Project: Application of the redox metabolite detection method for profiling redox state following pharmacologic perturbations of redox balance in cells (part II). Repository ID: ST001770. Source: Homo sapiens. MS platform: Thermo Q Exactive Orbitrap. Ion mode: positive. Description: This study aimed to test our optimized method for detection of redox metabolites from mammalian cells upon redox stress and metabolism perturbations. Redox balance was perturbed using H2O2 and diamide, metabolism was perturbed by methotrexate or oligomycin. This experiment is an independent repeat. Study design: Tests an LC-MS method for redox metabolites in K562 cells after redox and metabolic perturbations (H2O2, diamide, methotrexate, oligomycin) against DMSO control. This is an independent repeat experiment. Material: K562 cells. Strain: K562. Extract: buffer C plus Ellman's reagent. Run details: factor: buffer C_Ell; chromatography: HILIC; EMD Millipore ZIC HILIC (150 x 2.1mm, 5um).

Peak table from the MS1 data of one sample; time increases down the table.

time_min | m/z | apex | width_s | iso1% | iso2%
13.41 | 659.592 | 1.6e5 | 44 | - | -
13.41 | 147.162 | 7.9e4 | 22 | - | -
13.41 | 212.105 | 5.4e4 | 15 | - | -
13.45 | 779.882 | 2.1e5 | 11 | - | -
13.45 | 692.077 | 7.6e4 | 13 | - | -
13.49 | 714.641 | 9.5e5 | 35 | - | -
13.49 | 715.058 | 4.6e5 | 33 | - | -
13.49 | 779.425 | 4.2e5 | 24 | - | -
13.49 | 289.053 | 3.3e5 | 28 | - | -
13.49 | 714.389 | 2.9e5 | 26 | - | -
13.49 | 670.102 | 2.0e5 | 17 | - | -
13.49 | 189.134 | 1.8e5 | 22 | - | -
13.49 | 311.035 | 1.8e5 | 28 | - | -
13.49 | 231.069 | 1.3e5 | 31 | - | -
13.49 | 509.090 | 1.2e5 | 20 | - | -
13.49 | 225.052 | 8.9e4 | 28 | - | -
13.49 | 137.078 | 7.5e4 | 15 | - | -
13.49 | 172.097 | 5.6e4 | 31 | - | -
13.52 | 714.725 | 1.0e6 | 39 | - | -
13.52 | 779.699 | 3.8e5 | 31 | - | -
13.52 | 399.144 | 2.4e5 | 37 | - | -
13.52 | 779.335 | 2.3e5 | 35 | - | -
13.52 | 138.068 | 2.2e5 | 26 | - | -
13.52 | 226.086 | 1.8e5 | 26 | - | -
13.52 | 612.693 | 1.5e5 | 26 | - | -
13.52 | 359.163 | 1.4e5 | 15 | - | -
13.52 | 255.097 | 1.4e5 | 35 | - | -
13.52 | 387.029 | 8.1e4 | 28 | - | -
13.52 | 185.068 | 7.5e4 | 9 | - | -
13.52 | 487.108 | 7.5e4 | 22 | - | -
13.52 | 150.112 | 6.9e4 | 100 | - | -
13.56 | 191.076 | 9.8e5 | 24 | - | -
13.56 | 714.558 | 7.9e5 | 39 | 78 | -
13.56 | 355.154 | 3.6e5 | 63 | - | -
13.56 | 293.217 | 2.3e5 | 15 | - | -
13.56 | 857.569 | 2.2e5 | 17 | - | -
13.56 | 147.106 | 2.0e5 | 11 | - | -
13.56 | 137.076 | 1.9e5 | 17 | - | -
13.56 | 857.368 | 1.7e5 | 50 | - | -
13.56 | 857.267 | 1.3e5 | 28 | - | -
13.56 | 331.164 | 1.3e5 | 17 | - | -
13.56 | 212.105 | 1.1e5 | 9 | - | -
13.56 | 429.141 | 9.5e4 | 17 | - | -
13.56 | 531.072 | 9.5e4 | 24 | - | -
13.56 | 413.163 | 8.5e4 | 15 | - | -
13.56 | 250.050 | 7.7e4 | 31 | - | -
13.56 | 251.185 | 7.7e4 | 11 | - | -
13.56 | 315.187 | 6.9e4 | 11 | - | -
13.56 | 353.146 | 6.8e4 | 15 | - | -
13.56 | 238.180 | 6.5e4 | 35 | - | -
13.56 | 305.018 | 6.3e4 | 9 | - | -
13.56 | 131.083 | 5.8e4 | 11 | - | -
13.59 | 84.081 | 1.0e6 | 17 | 6 | -
13.59 | 155.127 | 9.6e5 | 20 | - | -
13.59 | 129.102 | 8.6e5 | 17 | - | -
13.59 | 218.186 | 8.0e5 | 57 | 10 | -
13.59 | 714.475 | 5.5e5 | 26 | 177 | -
13.59 | 714.975 | 4.8e5 | 33 | - | -
13.59 | 137.103 | 4.6e5 | 20 | - | -
13.59 | 659.901 | 3.9e5 | 13 | - | -
13.59 | 779.517 | 3.5e5 | 33 | - | -
13.59 | 779.789 | 3.1e5 | 22 | - | -
13.59 | 148.110 | 2.6e5 | 20 | - | -
13.59 | 710.506 | 1.1e5 | 17 | - | -
13.59 | 237.196 | 1.1e5 | 228 | - | -
13.59 | 191.102 | 8.7e4 | 17 | - | -
13.59 | 112.076 | 6.9e4 | 17 | - | -
13.59 | 366.213 | 6.6e4 | 15 | - | -
13.59 | 713.219 | 5.8e4 | 9 | - | -
13.63 | 468.181 | 5.5e5 | 11 | 23 | -
13.63 | 659.823 | 4.1e5 | 33 | - | -
13.63 | 715.143 | 2.1e5 | 22 | - | -
13.63 | 147.118 | 1.6e5 | 9 | - | -
13.63 | 687.108 | 1.4e5 | 11 | - | -
13.63 | 128.070 | 1.1e5 | 28 | - | -
13.63 | 512.146 | 9.7e4 | 13 | - | -
13.63 | 130.142 | 9.2e4 | 41 | - | -
13.63 | 283.036 | 9.2e4 | 24 | - | -
13.63 | 555.145 | 8.2e4 | 13 | - | -
13.63 | 139.123 | 7.9e4 | 183 | - | -
13.63 | 506.128 | 7.2e4 | 9 | - | -
13.63 | 213.094 | 6.8e4 | 26 | - | -
13.63 | 151.111 | 6.7e4 | 35 | - | -
13.63 | 146.159 | 6.3e4 | 33 | - | -
13.67 | 304.065 | 6.1e5 | 13 | 11 | -
13.67 | 367.134 | 4.2e5 | 13 | 15 | -
13.67 | 366.040 | 4.0e5 | 17 | - | -
13.67 | 665.127 | 1.9e5 | 9 | - | -
13.67 | 286.055 | 1.6e5 | 13 | - | -
13.67 | 612.764 | 1.4e5 | 9 | - | -
13.67 | 276.071 | 1.4e5 | 13 | - | -
13.67 | 464.017 | 1.3e5 | 15 | - | -
13.67 | 360.032 | 1.3e5 | 13 | - | -
13.67 | 388.022 | 1.1e5 | 15 | - | -
13.67 | 266.966 | 1.1e5 | 57 | - | -
13.67 | 212.105 | 7.8e4 | 9 | - | -
13.67 | 212.086 | 7.5e4 | 20 | - | -
13.67 | 174.123 | 5.3e4 | 13 | - | -
13.67 | 189.081 | 5.0e4 | 22 | - | -
13.70 | 258.060 | 7.2e4 | 13 | - | -
13.70 | 485.998 | 6.7e4 | 11 | - | -
13.74 | 233.124 | 1.0e5 | 11 | - | -
13.74 | 257.153 | 6.3e4 | 15 | - | -
13.78 | 223.063 | 5.7e4 | 20 | - | -
13.81 | 779.243 | 8.5e4 | 9 | - | -
13.81 | 384.966 | 8.1e4 | 15 | - | -
13.81 | 779.970 | 7.7e4 | 9 | - | -
13.81 | 143.039 | 7.6e4 | 33 | - | -
13.81 | 400.243 | 6.0e4 | 22 | - | -
13.81 | 215.016 | 5.7e4 | 9 | - | -
13.81 | 217.950 | 5.0e4 | 11 | - | -
13.81 | 203.006 | 4.9e4 | 9 | - | -
13.81 | 169.122 | 4.8e4 | 13 | - | -
13.85 | 128.953 | 2.5e5 | 15 | - | -
13.85 | 164.930 | 1.8e5 | 15 | - | -
13.85 | 660.054 | 1.2e5 | 11 | - | -
13.85 | 779.882 | 1.0e5 | 15 | - | -
13.85 | 215.222 | 1.0e5 | 41 | - | -
13.85 | 70.065 | 9.5e4 | 9 | - | -
13.85 | 278.201 | 6.3e4 | 26 | - | -
13.85 | 218.984 | 5.6e4 | 13 | - | -
13.89 | 252.997 | 9.8e4 | 142 | - | -
13.89 | 827.918 | 8.7e4 | 9 | - | -
13.89 | 448.362 | 5.6e4 | 11 | - | -
13.89 | 172.169 | 5.2e4 | 24 | - | -
13.92 | 317.059 | 3.2e5 | 11 | - | -
13.92 | 125.071 | 1.1e5 | 207 | - | -
13.92 | 339.040 | 9.5e4 | 9 | - | -
13.92 | 166.086 | 5.4e4 | 17 | - | -
13.92 | 139.111 | 5.0e4 | 20 | - | -
13.96 | 295.077 | 2.8e5 | 15 | - | -
13.96 | 415.175 | 1.4e5 | 15 | - | -
13.96 | 241.064 | 1.1e5 | 11 | - | -
13.99 | 393.193 | 5.7e5 | 33 | - | -
13.99 | 70.065 | 5.2e5 | 11 | - | -
13.99 | 469.189 | 1.9e5 | 33 | - | -
14.03 | 175.057 | 5.7e5 | 9 | - | -
14.03 | 857.667 | 2.1e5 | 11 | - | -
14.03 | 175.101 | 2.0e5 | 15 | - | -
14.03 | 213.074 | 1.7e5 | 35 | - | -
14.03 | 180.074 | 1.3e5 | 9 | - | -
14.03 | 127.061 | 7.0e4 | 57 | - | -
14.03 | 393.181 | 6.5e4 | 9 | - | -
14.07 | 387.209 | 5.5e5 | 33 | - | -
14.07 | 159.096 | 2.2e5 | 22 | - | -
14.07 | 857.367 | 2.1e5 | 9 | - | -
14.07 | 621.693 | 2.1e5 | 13 | - | -
14.07 | 433.330 | 1.8e5 | 453 | - | -
14.07 | 839.389 | 1.6e5 | 6 | - | -
14.07 | 159.117 | 1.4e5 | 463 | - | -
14.07 | 147.162 | 1.2e5 | 315 | - | -
14.07 | 710.505 | 1.1e5 | 9 | - | -
14.07 | 421.334 | 9.4e4 | 33 | - | -
14.07 | 715.142 | 8.6e4 | 11 | - | -
14.07 | 131.129 | 8.2e4 | 11 | - | -
14.10 | 157.108 | 5.4e5 | 24 | - | -
14.10 | 175.104 | 4.6e5 | 19 | - | -
14.10 | 621.317 | 4.4e5 | 28 | - | -
14.10 | 203.223 | 2.9e5 | 98 | - | -
14.10 | 175.136 | 2.7e5 | 17 | - | -
14.10 | 175.145 | 2.4e5 | 6 | - | -
14.10 | 546.326 | 2.2e5 | 24 | - | -
14.10 | 795.427 | 1.6e5 | 17 | - | -
14.10 | 547.299 | 1.3e5 | 9 | - | -
14.10 | 115.086 | 1.0e5 | 11 | - | -
14.10 | 149.060 | 8.5e4 | 11 | - | -
14.10 | 525.346 | 8.2e4 | 13 | - | -
14.14 | 697.452 | 9.3e5 | 17 | 32 | -
14.14 | 70.065 | 8.1e5 | 19 | - | -
14.14 | 219.108 | 7.7e5 | 22 | - | -
14.14 | 893.544 | 2.9e5 | 15 | - | -
14.14 | 871.563 | 2.3e5 | 15 | - | -
14.14 | 73.063 | 1.6e5 | 11 | - | -
14.14 | 74.023 | 1.3e5 | 15 | - | -
14.14 | 313.175 | 7.8e4 | 9 | - | -
14.14 | 84.044 | 7.5e4 | 46 | - | -
14.17 | 719.434 | 8.5e5 | 19 | 32 | -
14.17 | 292.197 | 3.7e5 | 22 | - | -
14.17 | 359.238 | 2.1e5 | 17 | - | -
14.17 | 735.400 | 1.8e5 | 15 | - | -
14.17 | 112.087 | 1.7e5 | 17 | - | -
14.17 | 358.184 | 1.2e5 | 24 | - | -
14.21 | 545.324 | 1.0e6 | 22 | - | -
14.21 | 175.181 | 6.2e5 | 17 | - | -
14.21 | 741.415 | 2.8e5 | 24 | - | -
14.21 | 114.102 | 2.7e5 | 26 | - | -
14.21 | 174.804 | 2.2e5 | 17 | - | -
14.21 | 175.437 | 2.0e5 | 15 | - | -
14.21 | 368.195 | 1.8e5 | 22 | - | -
14.21 | 373.187 | 1.4e5 | 26 | - | -
14.21 | 87.079 | 1.3e5 | 22 | - | -
14.21 | 117.074 | 1.0e5 | 24 | - | -
14.21 | 537.165 | 9.8e4 | 52 | - | -
14.25 | 175.055 | 4.3e5 | 6 | - | -
14.25 | 567.306 | 3.9e5 | 26 | - | -
14.25 | 714.809 | 3.7e5 | 11 | - | -
14.25 | 179.090 | 2.8e5 | 41 | - | -
14.25 | 709.646 | 2.3e5 | 17 | - | -
14.25 | 561.287 | 2.1e5 | 24 | - | -
14.25 | 388.201 | 1.8e5 | 28 | - | -
